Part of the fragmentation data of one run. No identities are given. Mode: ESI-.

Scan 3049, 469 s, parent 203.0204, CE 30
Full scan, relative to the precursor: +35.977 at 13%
strong (>30%): 157.014 158.011
medium (5-30%): 129.020 130.016

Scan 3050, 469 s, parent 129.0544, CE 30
strong (>30%): 50.775 69.803 105.151

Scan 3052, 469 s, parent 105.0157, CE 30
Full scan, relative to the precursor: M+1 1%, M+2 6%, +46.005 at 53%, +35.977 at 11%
strong (>30%): 50.787 63.592 70.147 71.842 72.678 83.658

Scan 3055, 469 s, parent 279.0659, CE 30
strong (>30%): 279.065
medium (5-30%): 191.052 219.999
weak (<5%): 87.005 130.016 131.013 147.007 148.027 218.032 219.003

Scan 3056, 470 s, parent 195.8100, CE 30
strong (>30%): 92.928 130.991 160.841 195.811
medium (5-30%): 89.003 107.049 152.903 164.835 175.000 191.000

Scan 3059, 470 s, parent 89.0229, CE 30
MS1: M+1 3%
strong (>30%): 89.023
medium (5-30%): 70.539
weak (<5%): 55.834 59.012 62.207 71.012

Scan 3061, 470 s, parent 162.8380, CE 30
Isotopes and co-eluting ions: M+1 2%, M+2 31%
strong (>30%): 162.838
medium (5-30%): 118.991
weak (<5%): 92.994 118.029 142.991 160.843

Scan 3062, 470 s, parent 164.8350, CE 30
strong (>30%): 147.044
medium (5-30%): 72.992 119.049 164.835

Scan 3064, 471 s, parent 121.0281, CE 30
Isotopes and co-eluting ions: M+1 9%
strong (>30%): 121.028
weak (<5%): 58.936 64.053

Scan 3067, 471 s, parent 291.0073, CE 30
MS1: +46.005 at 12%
strong (>30%): 186.997 207.005
medium (5-30%): 127.869 130.016 131.013 157.863 159.859 166.992 254.952 255.889

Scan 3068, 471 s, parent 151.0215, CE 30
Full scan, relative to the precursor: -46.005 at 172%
strong (>30%): 105.016
medium (5-30%): 92.927 104.019 107.049 130.993

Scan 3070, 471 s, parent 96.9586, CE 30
strong (>30%): 78.958 96.959
weak (<5%): 79.956

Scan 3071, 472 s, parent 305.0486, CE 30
strong (>30%): 173.027 174.023 175.020 287.040 288.034
medium (5-30%): 130.016 220.984 243.031 261.044 286.042

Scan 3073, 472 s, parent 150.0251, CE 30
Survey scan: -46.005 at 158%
strong (>30%): 104.020 105.016
medium (5-30%): 78.999 92.927 107.049 130.017 131.013
weak (<5%): 68.892

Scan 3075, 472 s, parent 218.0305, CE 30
strong (>30%): 218.032
medium (5-30%): 112.984
weak (<5%): 68.994 86.009 87.005 172.028 173.025 198.983 200.020 201.016

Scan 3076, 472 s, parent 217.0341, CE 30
strong (>30%): 217.034
medium (5-30%): 86.009 87.005
weak (<5%): 112.984 130.016 152.996 172.028 197.001 199.023 200.020

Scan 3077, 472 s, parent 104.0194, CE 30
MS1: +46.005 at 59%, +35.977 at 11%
strong (>30%): 64.947 87.923 98.908

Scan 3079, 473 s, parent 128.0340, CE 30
strong (>30%): 70.995 128.034
medium (5-30%): 68.968 69.817 74.293

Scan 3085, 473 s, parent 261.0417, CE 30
strong (>30%): 130.016 131.013
medium (5-30%): 129.020 217.033 218.031 243.031 244.026 261.040

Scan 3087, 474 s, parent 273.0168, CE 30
strong (>30%): 169.008 213.076 229.881
medium (5-30%): 59.013 92.994 141.868 189.015 204.068 208.982 228.886

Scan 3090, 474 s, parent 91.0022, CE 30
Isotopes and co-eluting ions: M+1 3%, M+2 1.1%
strong (>30%): 54.823 59.978 65.209 72.431 77.097

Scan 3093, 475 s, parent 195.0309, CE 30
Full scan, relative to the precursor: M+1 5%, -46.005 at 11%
strong (>30%): 92.928 130.991 160.841
medium (5-30%): 61.009 89.004 148.917 154.992 165.892 193.016 195.028

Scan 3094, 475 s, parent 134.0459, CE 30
strong (>30%): 134.046
medium (5-30%): 107.035

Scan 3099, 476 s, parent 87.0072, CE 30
strong (>30%): 72.854 87.008
medium (5-30%): 59.484 62.366 76.777

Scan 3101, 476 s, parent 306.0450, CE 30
strong (>30%): 174.023 175.020 288.034
medium (5-30%): 130.016 131.013 244.026 245.024 262.039 287.039 289.030

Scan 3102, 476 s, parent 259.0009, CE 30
strong (>30%): 102.948 129.020 130.016 146.938 154.992 174.998
medium (5-30%): 128.024 195.005 216.039 217.033

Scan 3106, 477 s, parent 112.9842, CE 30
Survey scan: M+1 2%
strong (>30%): 68.994
medium (5-30%): 112.984

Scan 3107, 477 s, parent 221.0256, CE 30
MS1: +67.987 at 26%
strong (>30%): 99.924 103.918 115.920 118.899 134.893 175.020 176.904 185.875
medium (5-30%): 87.924 184.877

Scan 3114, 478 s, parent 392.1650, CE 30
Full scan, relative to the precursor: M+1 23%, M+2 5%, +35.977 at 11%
strong (>30%): 164.071 196.110 244.113 392.165
medium (5-30%): 130.086 147.044 153.102 227.086 300.173 348.178

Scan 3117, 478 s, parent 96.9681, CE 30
strong (>30%): 78.958
weak (<5%): 79.956

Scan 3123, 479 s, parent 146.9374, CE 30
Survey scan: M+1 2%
strong (>30%): 87.924 102.948
medium (5-30%): 52.032 90.931 103.918 123.946 131.938

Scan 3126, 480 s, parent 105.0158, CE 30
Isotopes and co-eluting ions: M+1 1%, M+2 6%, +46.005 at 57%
strong (>30%): 53.958 75.905

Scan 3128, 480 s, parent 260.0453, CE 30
strong (>30%): 129.020 130.016 217.034
medium (5-30%): 131.013 174.998 216.039 218.032 242.035 243.031 260.047

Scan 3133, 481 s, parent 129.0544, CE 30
strong (>30%): 60.955 75.992

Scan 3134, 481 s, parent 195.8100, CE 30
strong (>30%): 130.992 160.841 195.811
medium (5-30%): 89.004 92.928 152.904 154.992 164.835 165.892
weak (<5%): 148.917

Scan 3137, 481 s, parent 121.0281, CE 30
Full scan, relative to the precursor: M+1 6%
strong (>30%): 121.028
weak (<5%): 57.051 59.889 69.038

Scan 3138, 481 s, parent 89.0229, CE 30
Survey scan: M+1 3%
strong (>30%): 89.023
weak (<5%): 59.012 60.992 64.081 71.012

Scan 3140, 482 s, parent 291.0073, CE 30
strong (>30%): 186.997 207.004
medium (5-30%): 130.016 131.013 159.026 166.992 227.012 230.989 255.889 256.886

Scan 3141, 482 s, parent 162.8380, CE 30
strong (>30%): 162.838
medium (5-30%): 118.991
weak (<5%): 85.998 89.004 92.994 106.091 114.998 125.872 142.991

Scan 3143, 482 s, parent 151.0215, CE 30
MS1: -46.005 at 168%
strong (>30%): 105.016
medium (5-30%): 92.928 104.020 131.013

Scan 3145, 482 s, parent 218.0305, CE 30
strong (>30%): 218.032
weak (<5%): 68.994 86.009 87.005 112.984 172.028 173.025 198.980 200.020 201.016

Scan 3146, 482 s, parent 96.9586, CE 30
strong (>30%): 78.958 96.959
weak (<5%): 79.956

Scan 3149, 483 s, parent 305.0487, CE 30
strong (>30%): 173.027 174.023 175.020 287.040 288.034
medium (5-30%): 130.016 220.984 244.026 261.040 262.039

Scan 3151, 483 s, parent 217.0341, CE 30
strong (>30%): 217.033
medium (5-30%): 86.009 152.996
weak (<5%): 87.005 112.984 157.087 159.859 172.028 199.023 200.020

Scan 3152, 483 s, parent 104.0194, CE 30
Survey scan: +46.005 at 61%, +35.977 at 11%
strong (>30%): 52.817 58.885 68.222 71.473 84.311

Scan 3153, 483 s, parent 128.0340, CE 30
strong (>30%): 128.033
medium (5-30%): 63.995 108.050

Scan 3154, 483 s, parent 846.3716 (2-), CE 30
strong (>30%): 380.155 477.171 616.334 658.252 998.470
medium (5-30%): 198.086 659.246 844.436 999.492 1016.486

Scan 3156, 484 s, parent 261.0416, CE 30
strong (>30%): 130.016 131.013
medium (5-30%): 129.020 217.033 218.031 243.031 244.026 261.040

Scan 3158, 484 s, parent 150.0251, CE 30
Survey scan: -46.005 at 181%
strong (>30%): 104.020 105.016
medium (5-30%): 92.928 130.016 130.993
weak (<5%): 94.926 122.950

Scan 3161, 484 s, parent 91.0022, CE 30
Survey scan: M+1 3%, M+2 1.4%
strong (>30%): 52.688 68.727 70.368 71.692

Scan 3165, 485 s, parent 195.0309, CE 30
strong (>30%): 92.928 130.991 160.841
medium (5-30%): 61.009 89.003 116.998 148.917 165.892 174.998 176.902

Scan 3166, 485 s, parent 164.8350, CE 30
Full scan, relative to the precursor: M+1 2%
strong (>30%): 136.931 164.835
medium (5-30%): 96.969 121.028 147.044
weak (<5%): 72.992 93.033 99.080 119.049 163.004

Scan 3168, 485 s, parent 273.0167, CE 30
strong (>30%): 169.008 213.076 229.881
medium (5-30%): 59.012 129.020 130.016 189.012 192.990 208.982 228.886

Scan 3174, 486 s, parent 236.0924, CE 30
strong (>30%): 88.039 103.918 236.093
medium (5-30%): 87.924 103.000 146.938 147.044 152.996 164.071
weak (<5%): 219.027

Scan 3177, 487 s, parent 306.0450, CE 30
strong (>30%): 174.023 175.020 288.034
medium (5-30%): 130.016 131.012 173.027 244.026 262.039 287.040 289.029

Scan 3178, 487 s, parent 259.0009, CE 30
strong (>30%): 102.948 129.019 130.016 146.938 154.992 174.998
medium (5-30%): 128.024 195.005 216.036 217.033

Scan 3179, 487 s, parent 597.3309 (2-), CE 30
strong (>30%): 130.086 226.155 240.136 483.258 500.282 588.815
medium (5-30%): 258.184 467.262 565.898 694.371

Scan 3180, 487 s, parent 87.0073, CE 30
strong (>30%): 87.007

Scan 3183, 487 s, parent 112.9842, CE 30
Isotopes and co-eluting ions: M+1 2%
strong (>30%): 68.994
medium (5-30%): 112.984

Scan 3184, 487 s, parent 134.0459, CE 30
strong (>30%): 134.046
medium (5-30%): 107.035
weak (<5%): 59.091 74.105

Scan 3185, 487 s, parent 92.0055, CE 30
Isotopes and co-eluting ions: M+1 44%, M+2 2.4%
strong (>30%): 54.987 55.430 72.856 87.719

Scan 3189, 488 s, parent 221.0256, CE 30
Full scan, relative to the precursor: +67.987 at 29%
strong (>30%): 99.925 103.919 115.920 118.899 134.893 175.019 176.904 177.912 185.875
medium (5-30%): 184.879

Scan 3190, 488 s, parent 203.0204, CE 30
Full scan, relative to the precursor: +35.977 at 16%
strong (>30%): 157.014 158.011
medium (5-30%): 129.019 130.016

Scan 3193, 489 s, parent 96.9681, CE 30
strong (>30%): 78.958
medium (5-30%): 79.956

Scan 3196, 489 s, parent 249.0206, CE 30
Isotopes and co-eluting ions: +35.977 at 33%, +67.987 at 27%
strong (>30%): 131.013 136.908 174.022 175.020 202.018 203.015 218.032 219.028
medium (5-30%): 204.941 221.027

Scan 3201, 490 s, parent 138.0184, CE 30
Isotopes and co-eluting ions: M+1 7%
strong (>30%): 138.018
medium (5-30%): 93.033 94.916 108.021 110.895
weak (<5%): 92.918 109.102

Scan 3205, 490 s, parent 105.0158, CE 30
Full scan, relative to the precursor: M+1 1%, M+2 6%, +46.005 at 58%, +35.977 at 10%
strong (>30%): 51.929 54.980 87.924

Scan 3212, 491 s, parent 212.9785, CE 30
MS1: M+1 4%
strong (>30%): 168.989 169.880
medium (5-30%): 118.898 119.899 120.896 134.893 136.890 168.873 192.991 200.862

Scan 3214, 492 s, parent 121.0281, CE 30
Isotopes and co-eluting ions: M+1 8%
strong (>30%): 121.028
weak (<5%): 63.824 97.591

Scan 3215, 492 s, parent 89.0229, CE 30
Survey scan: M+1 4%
strong (>30%): 89.023
weak (<5%): 59.012 60.992 71.012

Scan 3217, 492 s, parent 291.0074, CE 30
strong (>30%): 186.997 207.005
medium (5-30%): 130.016 131.013 166.992 210.982 217.033 218.032 244.026 255.889

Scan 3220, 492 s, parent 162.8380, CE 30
strong (>30%): 162.838
medium (5-30%): 118.991
weak (<5%): 92.994 101.004 114.999 142.991

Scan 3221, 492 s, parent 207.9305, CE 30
strong (>30%): 87.924 92.994 103.918 127.869 145.007 159.859 186.997
medium (5-30%): 61.987 142.991 163.846

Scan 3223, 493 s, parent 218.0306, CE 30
strong (>30%): 218.032
medium (5-30%): 112.984
weak (<5%): 68.994 83.049 86.009 87.005 127.869 172.028 173.025 200.020

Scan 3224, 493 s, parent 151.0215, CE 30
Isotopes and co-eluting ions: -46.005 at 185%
strong (>30%): 105.016
medium (5-30%): 92.927 104.020 130.991

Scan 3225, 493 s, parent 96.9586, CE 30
strong (>30%): 78.958 96.959
weak (<5%): 79.956

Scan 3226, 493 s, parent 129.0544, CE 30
strong (>30%): 72.214 114.959 117.660

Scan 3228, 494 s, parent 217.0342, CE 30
strong (>30%): 217.033
medium (5-30%): 87.005
weak (<5%): 83.049 86.009 112.984 152.996 171.031 172.028 199.023 200.020

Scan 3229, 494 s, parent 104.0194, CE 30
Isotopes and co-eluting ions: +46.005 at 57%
strong (>30%): 60.272 71.472 87.924 102.024

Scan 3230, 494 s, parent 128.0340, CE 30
strong (>30%): 128.033
medium (5-30%): 65.993 71.138 72.857 106.663

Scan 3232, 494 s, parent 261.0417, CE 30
strong (>30%): 130.016 131.013
medium (5-30%): 129.020 217.033 218.031 243.031 244.026 261.040

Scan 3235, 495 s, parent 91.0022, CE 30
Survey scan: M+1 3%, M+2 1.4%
strong (>30%): 71.099 76.492 80.673 84.015

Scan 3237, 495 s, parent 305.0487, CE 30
strong (>30%): 173.027 174.022 175.020 287.040 288.035
medium (5-30%): 130.016 181.009 220.984 262.039 286.042

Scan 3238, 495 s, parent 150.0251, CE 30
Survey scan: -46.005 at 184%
strong (>30%): 104.020 105.016
medium (5-30%): 92.928 107.049 130.993
weak (<5%): 58.993 90.932 121.028 130.017

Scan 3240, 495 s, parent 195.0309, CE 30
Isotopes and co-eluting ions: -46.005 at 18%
strong (>30%): 92.928 130.991 160.841 181.000
medium (5-30%): 89.004 148.917 154.992 165.892 174.998 176.902

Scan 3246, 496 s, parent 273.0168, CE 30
strong (>30%): 59.012 169.008 189.015 229.017
medium (5-30%): 87.008 129.020 192.990 208.982 213.076 229.881

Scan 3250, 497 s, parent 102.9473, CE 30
strong (>30%): 70.896 87.924
medium (5-30%): 52.681

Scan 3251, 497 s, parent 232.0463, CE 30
strong (>30%): 232.048
medium (5-30%): 99.924 101.004 102.004 115.920 116.928 144.923 146.082 187.871 192.990

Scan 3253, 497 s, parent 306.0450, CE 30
strong (>30%): 174.023 175.020 288.034
medium (5-30%): 130.016 131.013 173.027 244.026 262.039 287.035 289.028

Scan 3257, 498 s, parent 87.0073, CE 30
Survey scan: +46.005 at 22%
strong (>30%): 70.817 71.138 87.007
medium (5-30%): 52.927 53.207 53.699 55.665 72.884

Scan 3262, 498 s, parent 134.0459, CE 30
strong (>30%): 134.045
medium (5-30%): 71.791 81.281 83.420 107.035
weak (<5%): 67.337 67.530

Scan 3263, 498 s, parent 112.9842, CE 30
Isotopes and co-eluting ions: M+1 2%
strong (>30%): 68.994
medium (5-30%): 112.984

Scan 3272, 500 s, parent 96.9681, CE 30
strong (>30%): 78.958
medium (5-30%): 79.956

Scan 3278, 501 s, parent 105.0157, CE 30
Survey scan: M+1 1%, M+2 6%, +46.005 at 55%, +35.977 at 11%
strong (>30%): 56.110 70.662 97.723

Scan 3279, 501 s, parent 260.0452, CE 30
strong (>30%): 129.020 130.016 217.033
medium (5-30%): 131.013 174.998 216.039 218.031 242.035 243.031 260.047

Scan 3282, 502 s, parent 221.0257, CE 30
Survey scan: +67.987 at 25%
strong (>30%): 99.924 103.919 115.920 118.898 134.893 175.020 176.904 177.912 185.874
medium (5-30%): 221.027

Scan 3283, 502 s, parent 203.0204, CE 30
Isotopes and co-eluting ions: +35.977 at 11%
strong (>30%): 158.011
medium (5-30%): 129.020 130.016 157.014

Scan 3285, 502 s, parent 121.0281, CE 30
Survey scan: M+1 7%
strong (>30%): 121.028
weak (<5%): 51.188 57.086 59.323 64.392 71.087 81.528 90.332

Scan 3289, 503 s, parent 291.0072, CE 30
strong (>30%): 186.998 207.005
medium (5-30%): 130.016 131.013 144.032 145.029 166.992 210.982 227.012 256.886

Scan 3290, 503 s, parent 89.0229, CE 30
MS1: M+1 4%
strong (>30%): 89.023
weak (<5%): 71.012 71.190

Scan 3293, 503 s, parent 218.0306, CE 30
strong (>30%): 218.032
medium (5-30%): 87.005
weak (<5%): 86.009 112.984 132.989 144.032 172.028 173.025 198.983 200.020

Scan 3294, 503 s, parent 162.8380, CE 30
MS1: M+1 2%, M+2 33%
strong (>30%): 162.838
medium (5-30%): 118.991
weak (<5%): 70.897 74.953 92.994 131.971 142.991 160.841

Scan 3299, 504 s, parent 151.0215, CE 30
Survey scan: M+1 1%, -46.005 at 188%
strong (>30%): 105.016
medium (5-30%): 71.046 92.927 104.020 122.950 130.991
weak (<5%): 94.925

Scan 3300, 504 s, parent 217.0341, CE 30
strong (>30%): 217.033
medium (5-30%): 86.009 87.005
weak (<5%): 112.984 152.996 155.107 157.085 172.028 197.001 200.020

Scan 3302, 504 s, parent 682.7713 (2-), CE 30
strong (>30%): 96.007 114.018 131.045 179.082 227.051 255.110 455.208 469.694 569.244 684.279

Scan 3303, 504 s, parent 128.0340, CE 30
strong (>30%): 70.542 128.033
medium (5-30%): 57.956 66.248 78.235 94.865

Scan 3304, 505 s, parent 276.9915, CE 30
strong (>30%): 131.013 145.029 192.988
medium (5-30%): 130.015 144.032 146.011 212.997 232.048 233.043
weak (<5%): 245.024

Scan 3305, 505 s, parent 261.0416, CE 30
strong (>30%): 130.016 131.013
medium (5-30%): 129.020 217.033 218.031 243.031 244.026 261.040

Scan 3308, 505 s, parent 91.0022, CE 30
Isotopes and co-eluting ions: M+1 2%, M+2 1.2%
strong (>30%): 52.060 64.940 72.017 75.038

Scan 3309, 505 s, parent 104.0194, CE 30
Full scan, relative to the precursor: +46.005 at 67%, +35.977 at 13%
strong (>30%): 58.517 66.922 72.231 72.799 97.196 102.348

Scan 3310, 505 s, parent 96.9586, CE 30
strong (>30%): 78.958 96.959
weak (<5%): 79.956

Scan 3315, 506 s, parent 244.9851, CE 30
strong (>30%): 180.988
medium (5-30%): 87.007 115.019 185.082 204.991 224.998
weak (<5%): 217.033 218.032

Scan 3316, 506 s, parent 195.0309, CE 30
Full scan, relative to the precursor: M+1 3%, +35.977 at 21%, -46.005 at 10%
strong (>30%): 92.928 130.991 160.841
medium (5-30%): 61.009 89.003 148.917 154.992 165.892 174.998 176.902

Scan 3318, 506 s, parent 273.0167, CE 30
strong (>30%): 169.007 229.017 255.123
medium (5-30%): 87.007 129.020 149.000 189.015 211.134 213.076 229.881

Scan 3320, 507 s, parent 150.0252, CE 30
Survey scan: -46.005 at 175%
strong (>30%): 104.020 105.016
medium (5-30%): 92.927 130.016 131.013
weak (<5%): 78.999

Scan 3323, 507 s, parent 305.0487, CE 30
strong (>30%): 173.028 174.023 175.020 287.035 288.035
medium (5-30%): 130.016 181.007 220.984 262.039 286.042

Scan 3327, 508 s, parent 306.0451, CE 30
strong (>30%): 174.023 175.020 288.034
medium (5-30%): 130.016 131.013 173.027 262.039 263.036 287.040 289.034

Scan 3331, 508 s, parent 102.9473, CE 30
strong (>30%): 57.033 87.924
medium (5-30%): 53.161

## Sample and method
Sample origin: Homo sapiens
Mass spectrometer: Agilent 6545 QTOF
Preparation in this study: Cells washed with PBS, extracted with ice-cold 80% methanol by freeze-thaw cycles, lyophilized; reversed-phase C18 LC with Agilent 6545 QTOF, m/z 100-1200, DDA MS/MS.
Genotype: control (empty vector)
Strain: MDA-MB-231
Material: breast cancer cells
Extract: 80% methanol
Sample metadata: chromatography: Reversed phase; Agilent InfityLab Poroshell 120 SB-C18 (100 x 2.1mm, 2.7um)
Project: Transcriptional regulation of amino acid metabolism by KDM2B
